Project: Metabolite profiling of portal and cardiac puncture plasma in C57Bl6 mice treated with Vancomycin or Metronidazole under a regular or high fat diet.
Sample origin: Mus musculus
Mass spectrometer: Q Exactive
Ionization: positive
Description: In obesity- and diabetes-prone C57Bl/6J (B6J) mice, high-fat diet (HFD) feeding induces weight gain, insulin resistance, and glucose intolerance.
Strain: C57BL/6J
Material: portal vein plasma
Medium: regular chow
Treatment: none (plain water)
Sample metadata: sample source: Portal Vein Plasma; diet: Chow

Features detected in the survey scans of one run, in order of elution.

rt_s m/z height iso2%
579 109.075 9.1e5 -
579 127.099 2.4e5 -
579 144.101 6.2e5 -
579 512.982 5.5e5 -
580 191.138 1.1e6 -
580 102.127 8.1e5 -
580 130.086 4.2e5 -
580 167.012 1.7e6 -
580 188.127 8.3e5 -
580 513.317 3.8e5 -
580 144.101 1.0e6 -
581 122.071 8.6e5 -
582 260.170 4.3e5 -
582 138.102 4.2e5 -
583 144.981 2.9e5 -
584 118.086 4.3e5 -
585 178.085 2.6e5 -
586 527.658 4.7e5 -
586 174.159 4.0e5 -
587 527.992 3.4e5 -
589 435.110 1.4e6 8
589 413.128 2.6e6 9
589 451.084 2.7e5 16
590 207.068 1.1e6 -
590 167.012 1.5e6 -
590 240.179 2.8e5 -
590 148.042 2.2e5 -
590 84.959 2.7e5 -
592 171.148 7.1e5 -
593 102.127 8.3e5 -
594 542.333 2.9e5 -
595 227.112 1.1e6 -
596 241.153 1.1e6 2
597 373.217 3.0e5 -
598 404.172 8.0e5 5
599 244.110 2.1e5 -
602 167.012 1.3e6 -
602 557.007 2.1e5 -
602 192.073 2.3e5 -
603 124.086 2.2e5 -
605 167.012 1.2e6 -
605 171.148 5.8e5 -
607 161.128 5.5e5 -
607 75.099 3.3e5 -
607 81.017 2.8e5 -
609 171.148 5.9e5 -
610 102.127 8.2e5 -
610 357.210 4.3e5 -
611 167.012 1.2e6 -
613 75.099 3.1e5 -
613 231.169 2.9e5 -
616 177.122 2.4e5 -
616 173.077 3.6e5 -
619 188.115 3.9e5 -
620 175.143 2.1e6 -
620 167.012 1.1e6 -
621 75.099 3.0e5 -
624 113.107 3.3e5 -
626 198.123 8.2e5 -
629 144.981 3.3e5 -
630 164.073 4.2e5 4
634 104.106 4.8e5 -
635 102.127 7.3e5 -
636 537.192 1.2e6 -
636 146.164 8.9e5 -
636 104.106 6.7e5 -
636 75.099 2.8e5 -
637 296.064 8.1e5 8
637 538.196 2.0e5 -
637 104.106 5.7e5 -
637 163.132 7.1e5 -
638 171.148 6.2e5 -
638 121.068 5.7e5 -
638 171.185 4.5e5 -
639 176.127 2.7e5 -
640 260.195 2.4e5 -
643 167.012 1.0e6 -
643 75.099 3.0e5 -
643 163.132 7.0e5 -
645 102.127 7.6e5 -
649 75.099 3.2e5 -
653 171.148 5.7e5 -
654 81.017 2.3e5 -
655 123.594 6.9e5 -
655 246.179 2.9e6 1
657 163.132 6.9e5 -
659 205.154 5.8e5 -
659 167.012 9.7e5 -
664 171.148 6.0e5 -
665 484.274 2.9e5 -
666 75.099 2.9e5 -
669 298.185 2.4e5 -
673 129.101 3.2e5 -
673 167.012 8.9e5 -
675 158.026 1.1e6 -
675 129.101 6.5e5 -
677 75.099 3.3e5 -
678 75.100 2.9e5 -
680 102.127 7.4e5 -
680 190.156 1.9e5 -
680 214.646 9.0e5 -
680 118.064 1.9e5 -
681 130.086 3.7e5 -
681 167.012 9.2e5 -
683 100.075 2.0e5 -
683 163.132 7.5e5 -
683 75.099 2.7e5 -
688 129.138 2.3e5 -
690 179.629 8.6e5 -
692 357.247 1.6e6 -
694 171.148 6.0e5 -
694 81.017 2.2e5 -
695 102.127 7.7e5 -
696 129.138 2.4e5 -
703 147.168 3.5e5 -
704 129.138 2.4e5 -
704 81.017 2.1e5 -
706 163.132 7.3e5 -
707 185.127 9.4e5 -
707 369.247 2.8e5 -
708 135.101 2.7e5 -
713 141.958 2.4e5 -
714 75.099 2.9e5 -
714 81.017 2.1e5 -
714 171.148 5.5e5 -
716 75.100 2.4e5 -
722 171.148 5.4e5 -
728 163.132 7.2e5 -
733 144.981 3.1e5 -
738 171.148 5.4e5 -
740 167.012 8.0e5 -
740 75.099 2.8e5 -
742 102.127 5.2e5 -
742 171.148 5.1e5 -
747 75.099 2.8e5 -
749 75.099 2.7e5 -
751 171.148 5.1e5 -
751 141.958 3.5e5 -
753 144.981 3.1e5 -
759 75.099 2.8e5 -
760 163.132 7.0e5 -
761 171.148 5.4e5 -
763 75.099 2.6e5 -
764 167.012 7.7e5 -
765 75.099 2.5e5 -
767 75.099 2.6e5 -
767 163.132 7.3e5 -
768 141.958 3.9e5 -
769 171.148 5.3e5 -
773 279.684 5.6e5 -
775 125.986 7.3e5 -
776 171.148 5.1e5 -
777 171.148 4.9e5 -
779 163.132 7.0e5 -
783 75.099 2.4e5 -
784 163.132 7.2e5 -
784 171.148 5.3e5 -
789 171.148 5.4e5 -
792 163.132 7.0e5 -
793 171.148 5.2e5 -
796 163.132 7.0e5 -
797 75.099 2.6e5 -
797 79.021 3.2e6 -
798 151.625 9.1e5 -
799 102.127 5.5e5 -
800 75.099 2.5e5 -
803 163.132 7.3e5 -
803 75.099 2.7e5 -
803 79.021 3.0e6 -
804 75.099 2.6e5 -
804 102.127 5.7e5 -
806 79.021 3.1e6 -
807 75.099 2.8e5 -
808 79.021 3.0e6 -
810 144.981 2.9e5 -
812 163.132 7.5e5 -
813 75.100 2.3e5 -
814 79.021 3.0e6 -
820 79.021 3.1e6 -
820 163.132 7.4e5 -
820 171.148 5.3e5 -
821 79.021 3.1e6 -
822 167.012 7.1e5 -
823 79.021 3.2e6 -
823 102.127 6.4e5 -
825 100.075 1.9e5 -
827 163.132 7.3e5 -
830 129.101 2.5e5 -
832 79.021 2.9e6 -
832 163.132 7.5e5 -
837 75.099 2.7e5 -
837 79.021 3.0e6 -
839 79.021 3.0e6 -
839 171.148 5.1e5 -
844 167.012 7.2e5 -
844 79.021 2.8e6 -
845 75.099 2.7e5 -
847 79.021 2.9e6 -
849 79.021 2.8e6 -
851 79.021 2.7e6 -
